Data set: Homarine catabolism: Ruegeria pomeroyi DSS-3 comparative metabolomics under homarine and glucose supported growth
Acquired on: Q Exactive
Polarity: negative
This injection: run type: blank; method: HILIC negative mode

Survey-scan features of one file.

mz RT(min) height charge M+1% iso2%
210.9133 11.42 4.8e4 - - -
116.0342 11.42 4.6e4 - - -
84.9895 11.42 4.1e4 - - -
164.0458 11.42 3.7e4 - - -
221.1542 11.42 3.7e4 - - -
129.0294 11.42 3.5e4 - - -
96.9836 11.44 1.9e5 - - -
86.0235 11.44 1.9e5 - - -
77.9683 11.44 1.6e5 - - -
78.9656 11.44 1.4e5 - - -
188.0558 11.44 1.3e5 - - -
294.8882 11.44 1.2e5 - - -
364.8891 11.44 5.7e4 - - -
272.8831 11.44 4.2e4 - - -
108.9951 11.46 6.6e4 - - -
371.8683 11.46 5.7e4 - - -
293.8911 11.47 1.0e5 - - -
332.8840 11.47 9.5e4 - - -
134.9721 11.47 8.5e4 - - -
354.8659 11.47 7.8e4 - - -
156.9508 11.47 5.1e4 - - -
194.9393 11.49 3.3e5 - - -
156.9431 11.49 1.9e5 - - -
61.0359 11.49 1.0e5 - - -
234.9214 11.50 2.0e5 - - -
61.0161 11.50 1.7e5 - - -
61.1154 11.50 1.4e5 - - -
72.0079 11.50 7.7e4 - - -
218.9629 11.50 6.8e4 - - -
144.9744 11.50 5.9e4 - - -
235.1212 11.50 5.7e4 - - -
226.8455 11.50 4.9e4 - - -
123.9064 11.55 4.1e4 - - -
159.0667 11.57 1.4e5 - - -
166.0613 11.57 4.7e4 - - -
61.0261 11.58 6.6e4 - - -
170.9960 11.58 3.5e4 - - -
186.0777 11.60 1.3e5 - - -
175.0617 11.60 1.2e5 - - -
61.0359 11.60 1.1e5 - - -
